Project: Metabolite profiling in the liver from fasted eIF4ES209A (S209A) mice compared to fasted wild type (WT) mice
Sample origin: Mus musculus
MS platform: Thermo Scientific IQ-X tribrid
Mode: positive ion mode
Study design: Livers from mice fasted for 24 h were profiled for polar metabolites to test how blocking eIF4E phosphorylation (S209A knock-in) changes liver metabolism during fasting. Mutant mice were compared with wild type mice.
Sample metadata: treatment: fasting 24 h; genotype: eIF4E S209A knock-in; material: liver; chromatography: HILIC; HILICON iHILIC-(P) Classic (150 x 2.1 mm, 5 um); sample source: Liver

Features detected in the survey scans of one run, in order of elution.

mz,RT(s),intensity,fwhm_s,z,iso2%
156.081,474,2.9e5,8,-,-
266.124,474,2.8e5,8,1,-
249.108,474,2.0e5,9,-,-
386.167,474,1.6e5,9,-,-
256.093,474,1.6e5,8,-,-
238.092,474,8.6e4,11,-,-
198.209,474,6.6e4,17,-,-
280.103,474,6.1e4,6,-,-
261.109,474,5.5e4,8,-,-
123.060,474,4.8e4,11,-,-
123.061,474,4.8e4,14,-,-
157.074,476,3.0e5,8,-,-
95.060,476,2.8e5,55,-,-
101.060,476,2.7e5,8,-,-
204.135,476,1.7e5,6,-,-
318.130,476,1.4e5,11,-,-
198.124,476,1.4e5,27,-,-
250.051,476,1.3e5,8,-,-
131.082,476,1.0e5,8,-,-
123.057,476,1.0e5,17,-,-
367.165,476,9.7e4,8,-,-
856.450,476,9.6e4,12,-,-
423.184,476,9.4e4,6,-,-
148.097,476,8.4e4,8,-,-
537.223,476,8.0e4,9,-,-
560.162,476,7.1e4,8,-,-
346.048,476,5.5e4,9,-,-
370.247,476,4.7e4,21,-,-
270.148,476,4.6e4,8,-,-
127.050,476,4.3e4,9,-,-
913.614,476,4.2e4,20,-,-
186.106,476,3.5e4,6,-,-
385.130,476,3.4e4,12,-,-
82.053,476,3.4e4,15,-,-
801.631,476,3.1e4,14,-,-
187.108,476,3.0e4,17,-,-
272.172,477,2.9e5,9,1,-
98.060,477,2.4e5,6,-,-
145.061,477,2.1e5,8,-,-
112.087,477,1.9e5,57,-,-
244.166,477,1.5e5,9,-,-
212.086,477,1.5e5,9,-,-
471.105,477,1.4e5,8,-,-
85.028,477,1.3e5,8,-,-
100.076,477,1.2e5,8,-,-
207.049,477,1.1e5,8,-,-
338.183,477,1.1e5,8,-,-
127.039,477,6.6e4,8,-,-
392.150,477,6.6e4,9,-,-
333.167,477,5.0e4,6,-,-
346.161,477,3.1e4,6,-,-
200.650,477,2.9e4,38,-,-
470.145,479,4.2e5,9,1,-
162.067,479,1.9e5,6,-,-
136.590,479,1.3e5,11,-,-
635.675,479,9.9e4,11,3,-
150.076,479,7.9e4,8,-,-
456.202,479,5.4e4,9,-,-
477.194,479,5.0e4,6,-,-
310.177,479,3.7e4,6,-,-
398.132,479,3.5e4,9,-,-
88.039,480,4.0e5,11,-,-
116.034,480,3.3e5,8,-,-
156.042,480,2.9e5,9,-,-
405.146,480,2.4e5,8,-,-
162.083,480,2.2e5,8,-,-
189.087,480,1.2e5,6,-,-
278.124,480,1.0e5,9,-,-
162.086,480,8.1e4,6,-,-
101.035,480,7.0e4,9,-,-
442.165,480,5.9e4,9,-,-
329.149,480,5.8e4,8,-,-
376.209,480,5.8e4,6,-,-
905.483,480,4.8e4,23,-,-
913.681,480,4.4e4,9,-,-
427.152,480,3.4e4,6,-,-
310.114,482,3.5e5,9,1,-
130.061,482,2.2e5,9,-,-
264.108,482,2.0e5,11,1,-
291.119,482,1.8e5,11,-,-
339.109,482,1.2e5,9,-,-
74.024,482,1.1e5,8,-,-
163.073,482,1.1e5,9,-,-
208.064,482,9.4e4,8,-,-
292.103,482,8.8e4,8,-,-
806.249,482,7.7e4,9,-,-
332.146,482,7.2e4,8,-,-
238.045,482,6.9e4,8,-,-
85.346,482,6.2e4,8,-,-
806.072,482,6.0e4,17,-,-
856.701,482,5.2e4,12,-,-
856.576,482,5.1e4,14,-,-
301.127,482,5.0e4,6,-,-
790.099,482,5.0e4,8,-,-
905.338,482,4.8e4,14,-,-
119.058,482,4.2e4,6,-,-
274.104,482,3.5e4,6,-,-
465.202,482,3.5e4,6,-,-
85.348,482,3.4e4,9,-,-
115.075,482,3.4e4,8,-,-
